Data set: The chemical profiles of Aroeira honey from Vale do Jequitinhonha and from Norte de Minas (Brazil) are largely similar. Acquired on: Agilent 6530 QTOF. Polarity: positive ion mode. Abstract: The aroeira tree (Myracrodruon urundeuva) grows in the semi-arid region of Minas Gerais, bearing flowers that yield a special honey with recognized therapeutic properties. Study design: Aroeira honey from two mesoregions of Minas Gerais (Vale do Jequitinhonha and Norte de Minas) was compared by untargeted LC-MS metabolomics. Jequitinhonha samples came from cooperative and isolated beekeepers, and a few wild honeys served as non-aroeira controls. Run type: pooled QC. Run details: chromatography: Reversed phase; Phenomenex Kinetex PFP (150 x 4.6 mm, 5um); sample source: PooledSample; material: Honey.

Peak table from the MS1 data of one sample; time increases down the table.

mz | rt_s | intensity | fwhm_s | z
142.086 | 199 | 1.4e3 | 8 | -
126.968 | 199 | 1.3e3 | 15 | -
122.097 | 200 | 4.2e3 | 3 | -
345.060 | 200 | 2.7e3 | 5 | -
329.170 | 200 | 2.2e3 | 8 | -
122.965 | 200 | 2.1e3 | 2 | -
109.944 | 200 | 1.6e3 | 3 | -
321.118 | 200 | 1.6e3 | 3 | -
273.184 | 200 | 1.5e3 | 4 | -
105.033 | 200 | 1.3e3 | 3 | -
303.147 | 200 | 1.3e3 | 6 | -
158.092 | 200 | 1.2e3 | 4 | -
172.098 | 200 | 2.1e3 | 4 | -
297.240 | 200 | 2.0e3 | 6 | -
279.162 | 200 | 1.5e3 | 11 | -
315.157 | 200 | 1.4e3 | 12 | -
252.955 | 200 | 1.1e3 | 9 | -
273.107 | 200 | 1.1e3 | 7 | -
217.069 | 201 | 2.7e3 | 3 | -
464.372 | 201 | 1.9e3 | 3 | -
297.242 | 201 | 1.9e3 | 4 | -
167.033 | 201 | 1.5e3 | 31 | -
321.114 | 201 | 1.5e3 | 5 | -
255.269 | 201 | 1.5e3 | 7 | -
184.098 | 201 | 1.3e3 | 5 | -
187.019 | 201 | 1.7e3 | 6 | -
292.149 | 202 | 4.2e3 | 3 | 1
130.086 | 202 | 3.6e3 | 3 | -
200.129 | 202 | 3.2e3 | 4 | -
424.182 | 202 | 3.0e3 | 5 | -
382.147 | 202 | 2.6e3 | 32 | -
436.191 | 202 | 2.3e3 | 4 | -
377.107 | 202 | 2.0e3 | 6 | -
160.133 | 202 | 1.9e3 | 4 | -
392.190 | 202 | 1.7e3 | 5 | 1
165.065 | 202 | 1.5e3 | 3 | -
464.174 | 202 | 1.4e3 | 2 | -
299.079 | 202 | 1.2e3 | 4 | -
224.093 | 202 | 1.2e3 | 3 | -
396.139 | 202 | 1.1e3 | 4 | -
182.082 | 203 | 4.4e3 | 3 | -
393.136 | 203 | 4.2e3 | 4 | -
378.176 | 203 | 4.1e3 | 4 | -
192.066 | 203 | 4.1e3 | 2 | -
114.057 | 203 | 3.7e3 | 4 | -
142.051 | 203 | 3.0e3 | 4 | -
380.191 | 203 | 2.8e3 | 3 | 1
256.155 | 203 | 2.8e3 | 3 | -
144.066 | 203 | 2.8e3 | 3 | -
451.143 | 203 | 2.6e3 | 3 | -
333.115 | 203 | 2.4e3 | 5 | -
180.066 | 203 | 2.4e3 | 2 | -
344.136 | 203 | 2.4e3 | 3 | -
140.107 | 203 | 2.3e3 | 4 | -
107.049 | 203 | 2.2e3 | 3 | -
336.071 | 203 | 2.1e3 | 2 | -
421.129 | 203 | 2.0e3 | 4 | -
324.153 | 203 | 2.0e3 | 3 | -
436.195 | 203 | 2.0e3 | 4 | -
460.148 | 203 | 1.9e3 | 2 | -
405.130 | 203 | 1.9e3 | 2 | -
522.219 | 203 | 1.9e3 | 3 | -
540.229 | 203 | 1.8e3 | 4 | -
290.161 | 203 | 1.8e3 | 2 | -
286.092 | 203 | 1.8e3 | 7 | -
210.077 | 203 | 1.6e3 | 4 | -
145.008 | 203 | 1.6e3 | 5 | -
123.044 | 203 | 1.5e3 | 4 | -
168.066 | 203 | 1.4e3 | 3 | -
140.988 | 203 | 1.4e3 | 5 | -
436.148 | 203 | 1.4e3 | 3 | -
149.060 | 203 | 1.4e3 | 4 | -
348.165 | 203 | 1.3e3 | 4 | -
164.071 | 203 | 1.3e3 | 2 | -
318.153 | 203 | 1.2e3 | 9 | -
528.165 | 203 | 1.2e3 | 5 | -
350.183 | 203 | 1.1e3 | 3 | -
478.147 | 203 | 1.1e3 | 2 | -
476.139 | 203 | 3.5e3 | 3 | -
465.122 | 203 | 2.8e3 | 5 | -
303.105 | 203 | 2.5e3 | 4 | -
330.158 | 203 | 2.1e3 | 5 | -
231.084 | 203 | 2.1e3 | 5 | -
331.059 | 203 | 1.3e3 | 5 | -
126.055 | 203 | 1.2e3 | 5 | -
362.112 | 203 | 1.1e3 | 5 | -
428.025 | 203 | 1.1e3 | 3 | -
479.137 | 203 | 1.1e3 | 4 | -
312.131 | 204 | 3.5e3 | 4 | -
398.155 | 204 | 2.1e3 | 3 | -
158.154 | 204 | 1.8e3 | 4 | -
102.128 | 204 | 1.8e3 | 10 | -
287.077 | 204 | 1.4e3 | 3 | -
141.004 | 204 | 1.4e3 | 11 | -
152.072 | 204 | 1.4e3 | 4 | -
261.129 | 204 | 1.1e3 | 8 | -
345.061 | 205 | 3.2e3 | 5 | -
196.952 | 205 | 1.2e3 | 3 | -
158.997 | 206 | 1.9e3 | 13 | -
218.181 | 206 | 1.6e3 | 5 | -
279.160 | 206 | 1.4e3 | 8 | -
134.062 | 206 | 1.4e3 | 2 | -
112.995 | 206 | 1.2e3 | 12 | -
275.107 | 206 | 1.2e3 | 6 | -
114.066 | 207 | 1.8e3 | 29 | -
110.955 | 207 | 1.1e3 | 13 | -
273.184 | 207 | 1.2e3 | 7 | -
109.943 | 207 | 1.2e3 | 4 | -
223.064 | 207 | 1.1e3 | 15 | -
116.071 | 208 | 4.4e3 | 6 | -
134.059 | 208 | 1.9e3 | 4 | -
445.796 | 208 | 1.6e3 | 14 | -
109.946 | 208 | 1.4e3 | 9 | -
106.973 | 208 | 1.2e3 | 15 | -
128.952 | 208 | 2.0e3 | 13 | -
110.010 | 208 | 1.6e3 | 7 | -
112.956 | 208 | 1.3e3 | 5 | -
179.069 | 208 | 1.1e3 | 7 | -
218.933 | 208 | 1.1e3 | 17 | -
146.082 | 209 | 1.1e3 | 6 | -
234.148 | 209 | 2.1e3 | 8 | -
112.999 | 209 | 1.1e3 | 12 | -
196.955 | 210 | 1.3e3 | 14 | -
141.002 | 211 | 2.0e3 | 15 | -
100.956 | 211 | 1.3e3 | 6 | -
219.020 | 211 | 1.2e3 | 10 | -
441.297 | 211 | 1.7e3 | 6 | 2
244.942 | 212 | 2.0e3 | 65 | -
142.905 | 212 | 1.5e3 | 3 | -
142.947 | 212 | 1.5e3 | 15 | -
332.969 | 212 | 1.2e3 | 12 | -
239.017 | 212 | 1.2e3 | 10 | -
260.114 | 213 | 1.3e3 | 3 | -
238.070 | 213 | 1.2e3 | 3 | -
136.062 | 214 | 1.5e3 | 16 | -
414.270 | 214 | 2.3e3 | 98 | -
234.146 | 214 | 1.9e3 | 4 | -
132.102 | 214 | 1.3e3 | 29 | -
240.943 | 215 | 3.0e3 | 87 | -
122.097 | 215 | 2.4e3 | 4 | -
109.944 | 215 | 1.6e3 | 5 | -
180.975 | 215 | 1.6e3 | 37 | -
111.045 | 215 | 1.5e3 | 13 | -
216.122 | 215 | 1.5e3 | 7 | -
140.957 | 216 | 2.8e3 | 21 | -
297.240 | 216 | 1.8e3 | 28 | -
297.243 | 216 | 1.5e3 | 6 | -
315.157 | 217 | 1.6e3 | 7 | -
126.969 | 217 | 1.1e3 | 6 | -
329.172 | 217 | 1.9e3 | 12 | -
100.956 | 217 | 1.3e3 | 10 | -
274.094 | 219 | 1.4e3 | 10 | -
140.987 | 219 | 1.4e3 | 17 | -
116.930 | 219 | 1.2e3 | 19 | -
154.976 | 220 | 1.1e3 | 19 | -
256.084 | 220 | 1.8e3 | 8 | -
110.066 | 220 | 1.4e3 | 8 | -
279.160 | 221 | 1.8e3 | 22 | -
216.125 | 221 | 1.7e3 | 5 | -
366.112 | 221 | 1.6e3 | 9 | -
332.970 | 221 | 1.1e3 | 4 | -
303.069 | 221 | 3.9e3 | 28 | -
226.071 | 221 | 1.5e3 | 5 | -
207.034 | 221 | 1.2e3 | 4 | -
130.050 | 222 | 3.6e3 | 10 | -
391.285 | 222 | 2.8e3 | 129 | -
329.173 | 222 | 1.6e3 | 6 | -
112.955 | 222 | 1.2e3 | 10 | -
233.137 | 222 | 1.1e3 | 40 | -
238.072 | 223 | 2.5e3 | 11 | -
146.081 | 223 | 1.5e3 | 10 | -
167.997 | 223 | 1.1e3 | 6 | -
261.131 | 223 | 1.1e3 | 5 | -
137.046 | 224 | 3.4e3 | 7 | -
152.982 | 224 | 1.6e3 | 49 | -
104.009 | 225 | 1.6e3 | 36 | -
126.969 | 225 | 1.2e3 | 10 | -
134.063 | 225 | 1.1e3 | 5 | -
241.945 | 225 | 2.5e3 | 85 | -
122.969 | 225 | 1.5e3 | 10 | -
130.992 | 226 | 1.3e3 | 11 | -
330.089 | 226 | 1.1e3 | 15 | -
109.944 | 227 | 1.6e3 | 4 | -
125.929 | 227 | 1.2e3 | 3 | -
441.799 | 227 | 1.1e3 | 11 | -
122.097 | 227 | 2.5e3 | 3 | -
234.149 | 227 | 2.2e3 | 38 | -
142.948 | 228 | 1.4e3 | 36 | -
170.999 | 228 | 1.3e3 | 3 | -
169.007 | 229 | 1.1e3 | 8 | -
329.173 | 229 | 1.6e3 | 4 | -
160.112 | 229 | 1.2e3 | 18 | -
100.933 | 230 | 1.7e3 | 22 | -
216.126 | 230 | 1.3e3 | 3 | -
216.979 | 230 | 1.1e3 | 5 | -
152.071 | 231 | 1.4e3 | 5 | -
193.930 | 231 | 1.4e3 | 10 | -
186.968 | 231 | 1.1e3 | 18 | -
120.954 | 232 | 2.9e3 | 77 | -
198.929 | 232 | 1.1e3 | 12 | -
